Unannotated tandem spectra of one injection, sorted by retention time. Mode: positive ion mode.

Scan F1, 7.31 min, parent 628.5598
dominant: [611.4722]
major: [177.1111; 221.1377; 612.4738]
minor: [133.0868; 241.2546; 265.1635; 329.3066; 415.2477; 567.4665]

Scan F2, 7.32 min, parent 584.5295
dominant: [567.4460]
major: [568.4503]
minor: [133.0865; 177.1120; 221.1375; 265.1702; 285.2768; 329.3073; 371.2281]
trace: [327.1998]

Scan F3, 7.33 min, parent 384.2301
dominant: [272.0672]
major: [273.0677; 299.1574; 299.1842]
minor: [154.9833; 190.0779; 246.0825; 252.0981; 301.1465; 319.1562]

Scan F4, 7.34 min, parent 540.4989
dominant: [523.4213]
major: [524.4241]
minor: [133.0858; 177.1115; 327.2009]
trace: [221.1369; 241.2549; 328.2006; 329.3043; 525.4238]

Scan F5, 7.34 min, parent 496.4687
dominant: [479.3953]
minor: [133.0876; 177.1107; 283.1765; 285.2797; 480.4001]
trace: [221.1393; 241.2539; 329.3025; 481.3934]

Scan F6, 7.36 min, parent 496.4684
dominant: [479.3946]
major: [283.1755]
minor: [133.0859; 177.1116; 285.2798; 480.3991]
trace: [197.2268; 221.1411; 329.3049; 481.4025]

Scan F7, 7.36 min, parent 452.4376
dominant: [435.3676]
major: [239.1485; 436.3728]
minor: [133.0876; 329.3029; 347.3094; 391.3356; 413.3766; 437.3704]
trace: [141.1101]

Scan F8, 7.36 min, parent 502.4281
dominant: [117.0723; 156.0694; 265.9435; 271.1404; 281.1815; 314.8051; 342.3457; 408.2015; 466.3110; 484.3830]

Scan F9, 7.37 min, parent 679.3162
dominant: [337.1038; 365.1345]
minor: [338.1078; 366.1391]
trace: [243.1097; 339.1064; 367.1395; 388.3312; 449.0417; 450.3151]

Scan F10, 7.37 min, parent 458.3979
dominant: [79.8816; 141.1149; 149.1044; 163.0766; 181.1554; 233.0717; 312.0243; 355.9129; 416.0631; 455.3501]

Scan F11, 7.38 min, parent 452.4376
dominant: [435.3675]
major: [133.0854]
minor: [177.1104; 239.1489; 285.2843; 436.3732]
trace: [141.1574; 151.1003; 433.2108; 437.3763]

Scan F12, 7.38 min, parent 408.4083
dominant: [391.3410]
major: [195.1223]
minor: [133.0858; 177.1120; 392.3437]
trace: [135.0821; 141.1739; 155.1789; 192.9064; 356.3144]

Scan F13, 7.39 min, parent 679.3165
dominant: [365.1364]
major: [337.1035]
minor: [338.1069; 339.1057; 366.1365]
trace: [199.1279; 309.1823; 367.1439; 467.1787; 632.2455]

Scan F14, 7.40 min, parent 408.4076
dominant: [391.3418]
major: [195.1243]
minor: [141.1582; 285.2785; 392.3463]
trace: [105.0655; 133.0859; 151.1093; 350.9341; 387.1942]

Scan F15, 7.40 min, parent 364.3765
dominant: [151.0960]
major: [347.3150]
minor: [131.0683; 133.0869; 215.1766; 243.0970; 285.2718; 304.1996; 321.2372; 348.3178]

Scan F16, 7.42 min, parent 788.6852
dominant: [173.1546; 231.1978]
major: [101.0968; 179.1086; 234.1748; 289.2395; 347.2808; 365.1396; 485.2365; 772.5833]

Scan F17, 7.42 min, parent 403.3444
dominant: [171.1376]
minor: [383.4043; 400.4121]
trace: [170.1417; 172.1424; 181.0992; 317.1979; 334.0890; 368.3457; 401.4122]

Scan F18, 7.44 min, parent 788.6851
dominant: [173.1546]
major: [175.1314; 231.1933]
minor: [159.1346; 174.1505; 305.2442; 309.2802; 328.9519; 467.1958; 499.3845]

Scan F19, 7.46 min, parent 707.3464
dominant: [365.1344]
major: [366.1385]
minor: [199.1055; 273.0953; 323.8403; 367.1419; 485.2936; 618.0149]
trace: [124.0911; 294.0382]

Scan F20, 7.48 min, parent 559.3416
dominant: [455.3322]
major: [142.9366; 163.0741; 188.1066; 235.1496; 239.0778; 263.2365; 391.2773; 439.3616; 477.1808]

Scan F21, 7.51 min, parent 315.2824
dominant: [149.0597]
minor: [105.0322; 129.0528; 150.0634; 213.1485]
trace: [97.0616; 127.0702; 247.0943; 269.1830; 300.1971]

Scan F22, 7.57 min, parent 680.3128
dominant: [337.1056; 365.1355]
minor: [366.1386]
trace: [124.0822; 198.0742; 217.1262; 295.2975; 338.1043; 429.2261; 677.4669]

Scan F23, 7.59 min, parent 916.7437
dominant: [677.9708; 789.9892]
major: [250.9113; 433.9478; 525.9424; 565.9626; 691.3660]
minor: [247.9320; 309.2786; 321.9259]

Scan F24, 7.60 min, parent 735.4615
dominant: [615.4492]
major: [365.1321; 616.4474; 635.4623]
minor: [109.1001; 162.0828; 270.2049; 365.2081; 415.2173; 634.4563]

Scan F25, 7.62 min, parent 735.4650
dominant: [615.4393]
major: [246.0075; 303.1668; 377.2366; 540.5258; 616.4521; 617.4642; 633.4544; 732.7892; 733.4676]

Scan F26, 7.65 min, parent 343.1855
dominant: [163.0742]
major: [105.0328]
minor: [164.0763; 302.2098; 307.2763; 313.2036]
trace: [155.1095; 165.1576; 231.1450; 316.9890]

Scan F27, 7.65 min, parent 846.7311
dominant: [173.1538; 313.2042; 551.4354; 569.4454; 830.6372]
major: [115.1143; 231.1939; 295.1963; 331.2131; 552.4286]

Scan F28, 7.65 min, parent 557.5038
dominant: [301.2103]
minor: [302.2154; 327.2051]
trace: [95.0854; 187.0907; 373.2310; 401.2772; 410.8812; 415.3428; 555.4062]

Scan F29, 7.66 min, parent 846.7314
dominant: [173.1541; 313.1974]
major: [115.1151; 231.1988; 289.2372; 295.1931; 331.2113; 332.2176; 551.4332; 552.4467]

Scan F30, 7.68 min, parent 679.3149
dominant: [365.1360]
major: [337.1052; 366.1386]
minor: [338.1099]
trace: [166.0943; 239.1516; 280.2688; 339.2478; 368.1487; 677.4210]

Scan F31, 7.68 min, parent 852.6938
dominant: [173.1557; 301.1831; 512.3400; 520.9268; 808.0112; 848.6696]
major: [319.9360; 513.3551; 722.2623; 775.5489]

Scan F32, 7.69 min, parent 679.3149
dominant: [365.1366]
major: [337.1053; 366.1393]
minor: [338.1057]
trace: [309.2756; 339.1060; 367.1435; 558.5266; 671.9672; 672.9932]

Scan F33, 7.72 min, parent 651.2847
dominant: [337.1048]
minor: [309.2786; 338.1046]
trace: [300.7418; 309.3120; 337.3901; 339.1057; 340.1055; 382.9237; 433.1035]

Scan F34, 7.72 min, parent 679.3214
dominant: [365.1350]
major: [337.1062]
minor: [338.1099; 366.1385]
trace: [163.0793; 339.1100; 367.1368; 428.0206; 535.0027; 677.4317]

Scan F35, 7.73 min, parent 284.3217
dominant: [105.0309; 147.9800; 149.1346; 153.1227; 205.1208; 213.2008; 219.1704; 261.9156; 265.2572; 268.2508]

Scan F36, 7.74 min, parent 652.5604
dominant: [337.1035]
minor: [309.2792; 338.1098]
trace: [149.0608; 251.1679; 257.1014; 339.1090; 482.9140; 521.3173; 603.2000]

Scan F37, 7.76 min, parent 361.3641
dominant: [163.0748]
minor: [105.0328; 164.0785]
trace: [106.0364; 163.0400; 165.1143; 259.2259; 320.1939; 339.2237; 357.2346]

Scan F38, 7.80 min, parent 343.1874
dominant: [163.0755]
minor: [105.0355; 164.0791]
trace: [181.0511; 266.2614; 292.3122; 307.1859; 327.0795; 330.6745; 341.2063]

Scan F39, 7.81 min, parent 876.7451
dominant: [860.6350]
major: [133.0830; 265.1687; 335.1732; 375.1853; 388.8605; 397.2529; 416.0445; 450.2900; 859.6312]

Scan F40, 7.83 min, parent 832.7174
dominant: [337.0942; 365.1404; 421.0151; 798.4763; 815.6050]
major: [145.0941; 155.1790; 272.2285; 352.2016; 669.6497]

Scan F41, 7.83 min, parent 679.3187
dominant: [365.1364]
major: [337.1047]
minor: [338.1071; 366.1388]
trace: [229.0941; 339.1116; 367.1363; 379.2400; 380.8952; 598.5063]

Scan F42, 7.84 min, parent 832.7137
dominant: [815.6187]
major: [133.0840; 199.1391; 223.1710; 245.1383; 265.1658; 272.1924; 371.2248; 511.8808; 615.9581]

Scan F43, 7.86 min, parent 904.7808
dominant: [173.1525; 289.2422]
major: [137.0955; 174.1566; 228.9978; 291.2147; 309.1230; 463.3489; 483.3640; 579.4560]

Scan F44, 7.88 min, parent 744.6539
dominant: [727.5567]
major: [728.5615]
minor: [108.0848; 117.0884; 177.1127; 309.1860; 313.3075; 401.3531; 608.4854; 683.5414]

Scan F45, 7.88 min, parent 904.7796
dominant: [231.1926]
major: [115.1119; 148.1252; 173.1165; 173.1536; 206.1214; 347.2711; 355.1707; 415.2094; 888.6566]

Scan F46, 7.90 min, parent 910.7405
dominant: [906.6942]
major: [121.0425; 129.0502; 175.1315; 239.8101; 308.1659; 365.1284; 366.1930; 561.3590; 890.7361]

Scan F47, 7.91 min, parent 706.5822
dominant: [365.1343]
major: [366.1383]
trace: [91.0555; 102.0688; 105.0329; 165.0964; 166.0917; 226.1902; 331.2568; 702.5521]

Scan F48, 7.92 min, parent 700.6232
dominant: [683.5294]
major: [133.0849; 177.1112; 684.5295]
minor: [117.0918; 163.0755; 337.1038; 357.3385; 365.1305; 459.2825]

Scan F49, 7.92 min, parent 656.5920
dominant: [639.4998]
major: [313.3074; 415.2588; 640.5043; 641.5111]
minor: [133.0830; 327.1983; 337.1035; 338.1154; 339.1051]

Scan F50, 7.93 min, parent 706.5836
dominant: [365.1363]
major: [366.1373]
minor: [124.9988; 337.1027]
trace: [119.0882; 195.1187; 217.0884; 233.1751; 429.1114; 551.7059]

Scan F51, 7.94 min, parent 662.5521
dominant: [309.2071; 327.2196; 367.1526]
major: [132.1016; 145.1230; 293.2548; 302.1814; 402.3019; 413.1903; 417.0957]

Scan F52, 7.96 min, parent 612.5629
dominant: [595.4780]
major: [596.4821]
minor: [133.0865; 177.1119; 221.1361; 313.3113; 371.2251]
trace: [337.1049; 357.3388; 597.4804]

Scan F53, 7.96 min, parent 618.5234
dominant: [222.1445; 289.2336; 337.1055; 365.1298]
major: [160.9734; 262.2470; 282.2662; 327.2161; 328.2203; 365.2283]

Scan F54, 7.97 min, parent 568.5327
dominant: [551.4512]
major: [552.4552]
minor: [133.0849; 177.1118; 221.1370; 313.3130; 327.2023; 357.3353; 553.4575]
trace: [89.0573]

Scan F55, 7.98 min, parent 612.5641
dominant: [595.4801]
major: [596.4820; 597.4775]
minor: [133.0842; 141.1692; 149.0558; 226.2619; 341.2062; 347.2339; 365.1245]

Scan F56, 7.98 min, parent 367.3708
dominant: [365.1367]
trace: [105.0716; 118.0792; 125.1321; 131.0828; 133.1044; 159.1168; 234.2175; 241.1945; 323.3324]

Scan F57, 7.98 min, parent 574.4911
dominant: [261.1068; 337.1042]
major: [107.0866; 259.0977; 309.2908; 366.1510; 563.3015]
minor: [253.2138; 262.1021; 530.5140]

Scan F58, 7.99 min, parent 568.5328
dominant: [551.4505]
minor: [133.0856; 177.1119; 327.2015; 357.3309; 552.4587]
trace: [221.1386; 265.1643; 313.3096; 553.4539]

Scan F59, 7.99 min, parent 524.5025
dominant: [507.4253]
major: [508.4262]
minor: [133.0856; 283.1745; 313.3076]
trace: [161.1174; 177.1129; 314.3177; 357.3338; 509.4264]

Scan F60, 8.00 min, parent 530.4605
dominant: [115.0503; 117.0948; 141.1220; 167.0644; 180.1053; 384.2438; 407.3426; 424.4820; 460.2556; 511.1437]

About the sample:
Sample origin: Homo sapiens
Mass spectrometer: maXis
Study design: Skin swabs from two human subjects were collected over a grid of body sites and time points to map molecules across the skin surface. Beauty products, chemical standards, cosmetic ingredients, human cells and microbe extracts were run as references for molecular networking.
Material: skin swab
Study: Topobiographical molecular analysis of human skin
